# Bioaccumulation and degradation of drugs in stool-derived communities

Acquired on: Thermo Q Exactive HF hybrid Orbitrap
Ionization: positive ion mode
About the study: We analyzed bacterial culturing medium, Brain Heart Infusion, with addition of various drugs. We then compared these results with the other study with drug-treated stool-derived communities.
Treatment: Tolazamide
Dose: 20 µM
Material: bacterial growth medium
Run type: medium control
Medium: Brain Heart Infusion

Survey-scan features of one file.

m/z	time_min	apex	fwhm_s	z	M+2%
415.194	2.84	1.6e6	2	-	-
379.209	2.84	1.3e6	3	-	-
248.124	2.84	1.2e6	4	-	-
408.234	2.84	1.1e6	2	-	-
354.214	2.84	8.7e5	2	-	-
218.186	2.84	7.8e5	2	-	-
178.090	2.84	7.6e5	3	-	-
371.240	2.84	7.2e5	3	-	-
228.171	2.84	7.1e5	2	-	-
432.208	2.84	5.6e5	3	-	-
272.124	2.84	5.3e5	2	-	-
282.118	2.85	2.9e6	4	1	-
204.098	2.85	2.8e6	2	-	-
713.420	2.85	2.4e6	2	1	-
227.655	2.85	2.3e6	2	2	-
212.139	2.85	1.7e6	2	-	-
388.256	2.85	1.4e6	6	-	-
198.053	2.85	1.3e6	2	-	-
447.227	2.85	1.3e6	3	2	-
164.129	2.85	9.3e5	2	-	-
374.203	2.85	6.8e5	4	-	-
254.150	2.85	6.4e5	3	-	-
488.308	2.85	6.0e5	4	-	-
458.297	2.85	5.8e5	5	-	-
338.138	2.85	5.8e5	2	-	-
99.303	2.85	5.5e5	2	-	-
172.121	2.85	4.7e5	4	-	-
189.123	2.85	4.6e5	3	-	-
474.292	2.85	4.5e5	4	-	-
473.309	2.85	3.3e5	4	-	-
326.182	2.85	4.4e6	2	1	-
644.307	2.85	3.9e6	2	1	-
170.092	2.85	3.6e6	2	-	-
274.212	2.85	3.6e6	2	-	-
454.303	2.85	3.3e6	3	1	-
341.218	2.85	3.0e6	2	1	-
723.365	2.85	2.9e6	2	3	-
315.166	2.85	2.1e6	2	-	-
403.230	2.85	1.9e6	4	-	-
213.171	2.85	1.7e6	2	-	-
343.234	2.85	1.5e6	4	-	-
511.251	2.85	1.5e6	3	1	-
278.135	2.85	1.4e6	3	-	-
211.108	2.85	1.3e6	2	-	-
319.150	2.85	1.3e6	2	-	-
434.224	2.85	8.1e5	3	-	-
533.267	2.85	7.9e5	2	2	-
385.220	2.85	7.1e5	2	-	-
649.864	2.85	7.1e5	2	-	-
131.333	2.85	6.5e5	2	-	-
137.610	2.85	6.0e5	2	-	-
173.021	2.85	5.1e5	2	-	-
131.336	2.85	5.0e5	2	-	-
264.169	2.85	4.9e5	3	-	-
395.745	2.85	4.7e5	2	-	-
757.373	2.85	4.2e5	3	-	-
260.161	2.85	4.0e5	4	-	-
690.331	2.85	3.5e5	2	-	-
290.135	2.86	4.2e6	2	1	-
463.204	2.86	2.4e6	3	1	35
387.188	2.86	2.1e6	2	-	-
234.097	2.86	2.0e6	5	-	-
348.071	2.86	1.6e6	2	-	-
502.299	2.86	1.5e6	2	-	-
450.257	2.86	1.4e6	3	1	30
519.293	2.86	1.4e6	2	-	-
351.203	2.86	1.1e6	3	-	-
428.214	2.86	1.1e6	4	-	-
288.228	2.86	9.2e5	2	-	-
507.268	2.86	7.8e5	2	-	-
372.188	2.86	7.1e5	5	-	-
157.134	2.86	6.5e5	2	-	-
251.653	2.86	5.7e5	2	-	-
268.165	2.86	5.4e5	4	-	-
558.288	2.86	5.2e5	3	-	-
669.357	2.86	3.6e5	2	-	-
252.108	2.87	3.8e6	4	1	-
428.262	2.87	2.3e6	3	1	-
443.218	2.87	1.6e6	3	2	-
559.272	2.87	1.0e6	4	-	-
287.117	2.87	9.0e5	2	-	-
174.160	2.87	8.7e5	3	-	-
679.684	2.87	8.6e5	3	3	-
214.634	2.87	7.1e5	2	-	-
409.244	2.87	6.0e5	7	-	-
596.377	2.87	5.5e5	2	-	-
529.335	2.87	5.2e5	2	-	-
369.729	2.87	4.9e5	2	-	-
423.223	2.87	4.7e5	4	-	-
103.123	2.87	4.6e5	2	-	-
416.214	2.87	2.4e6	2	1	-
600.299	2.87	2.4e6	2	1	-
442.748	2.87	1.7e6	3	2	-
365.105	2.87	1.3e6	2	-	-
724.315	2.87	1.2e6	2	1	-
198.087	2.87	9.1e5	3	-	-
300.167	2.87	7.8e5	3	-	-
318.130	2.87	7.5e5	5	-	-
403.182	2.87	7.5e5	3	-	-
358.172	2.87	6.9e5	4	-	-
488.283	2.87	6.3e5	2	-	-
325.113	2.87	5.5e5	2	-	-
373.183	2.87	5.0e5	4	-	-
405.198	2.88	4.1e6	2	1	-
414.271	2.88	4.0e6	2	1	-
443.743	2.88	3.8e6	3	2	-
375.224	2.88	3.5e6	2	1	-
375.235	2.88	3.3e6	3	1	-
373.245	2.88	3.2e6	3	-	-
661.331	2.88	3.1e6	2	3	-
418.266	2.88	2.2e6	3	1	-
294.167	2.88	2.2e6	2	-	-
187.126	2.88	1.8e6	3	2	-
400.255	2.88	1.7e6	2	-	-
384.188	2.88	1.3e6	3	-	-
398.204	2.88	1.3e6	2	-	-
267.101	2.88	1.1e6	2	-	-
444.282	2.88	1.1e6	5	-	-
409.220	2.88	1.0e6	3	-	-
147.587	2.88	9.8e5	3	-	-
250.166	2.88	8.9e5	2	-	-
381.213	2.88	7.8e5	4	-	-
485.235	2.88	6.9e5	4	-	-
352.727	2.88	6.6e5	3	-	-
626.387	2.88	6.5e5	2	-	-
272.197	2.88	6.2e5	4	-	-
349.190	2.88	5.2e5	3	-	-
297.192	2.88	4.9e5	2	-	-
474.267	2.88	4.7e5	5	-	-
257.161	2.88	4.7e5	4	-	-
421.193	2.88	4.6e5	3	-	-
432.282	2.88	4.6e5	5	-	-
318.203	2.88	4.6e5	4	-	-
515.319	2.88	4.3e5	2	-	-
241.130	2.88	3.9e5	2	-	-
402.198	2.88	3.8e5	4	-	-
369.250	2.89	4.4e6	2	1	-
179.128	2.89	4.3e6	2	2	-
357.250	2.89	4.1e6	2	1	-
185.128	2.89	3.7e6	2	-	-
360.687	2.89	2.8e6	3	2	-
402.246	2.89	2.3e6	3	1	-
416.262	2.89	1.6e6	3	1	-
435.208	2.89	1.4e6	2	-	-
617.651	2.89	1.3e6	3	3	-
111.559	2.89	1.3e6	2	-	-
425.725	2.89	1.2e6	2	-	-
383.204	2.89	1.1e6	4	-	-
589.283	2.89	1.0e6	2	-	-
111.562	2.89	9.0e5	2	-	-
318.677	2.89	6.6e5	2	-	-
612.372	2.89	6.6e5	3	-	-
325.043	2.89	6.5e5	2	-	-
61.545	2.89	5.7e5	3	-	-
68.546	2.89	5.3e5	2	-	-
224.139	2.89	4.8e5	4	-	-
313.697	2.89	4.7e5	3	-	-
61.546	2.89	4.5e5	3	-	-
68.547	2.89	3.8e5	2	-	-
486.292	2.89	3.6e5	2	-	-
487.297	2.89	3.4e5	3	-	-
549.303	2.89	3.6e6	2	1	-
422.250	2.89	2.0e6	3	-	-
345.177	2.89	1.8e6	3	-	-
374.240	2.89	1.8e6	7	-	-
546.240	2.89	1.1e6	4	1	-
462.220	2.89	1.0e6	3	-	-
764.365	2.89	9.3e5	2	-	-
412.219	2.89	9.0e5	2	-	-
476.162	2.89	8.1e5	2	-	-
521.277	2.89	7.2e5	2	2	-
489.231	2.89	6.9e5	4	-	-
386.204	2.89	6.7e5	2	-	-
548.293	2.89	4.5e5	2	-	-
229.155	2.89	4.1e5	2	-	-
408.224	2.89	3.2e5	2	-	-
205.082	2.90	4.2e6	4	-	-
679.353	2.90	4.0e6	2	1	-
338.182	2.90	4.0e6	2	1	-
331.209	2.90	3.6e6	2	1	-
189.135	2.90	3.2e6	2	-	-
163.071	2.90	3.1e6	2	-	-
180.087	2.90	2.6e6	2	-	-
348.140	2.90	2.2e6	2	-	-
382.686	2.90	2.2e6	2	2	-
201.087	2.90	2.1e6	2	-	-
275.155	2.90	1.9e6	2	-	-
312.167	2.90	1.4e6	2	-	-
413.763	2.90	1.4e6	2	-	-
225.124	2.90	1.2e6	2	-	-
455.225	2.90	1.0e6	3	-	-
504.249	2.90	9.5e5	2	-	-
188.139	2.90	8.3e5	2	-	-
187.071	2.90	7.4e5	3	-	-
522.267	2.90	7.4e5	3	-	-
370.172	2.90	6.1e5	2	-	-
363.201	2.90	5.7e5	2	-	-
224.623	2.90	5.6e5	2	-	-
597.307	2.90	5.4e5	4	-	-
401.178	2.90	5.3e5	2	-	-
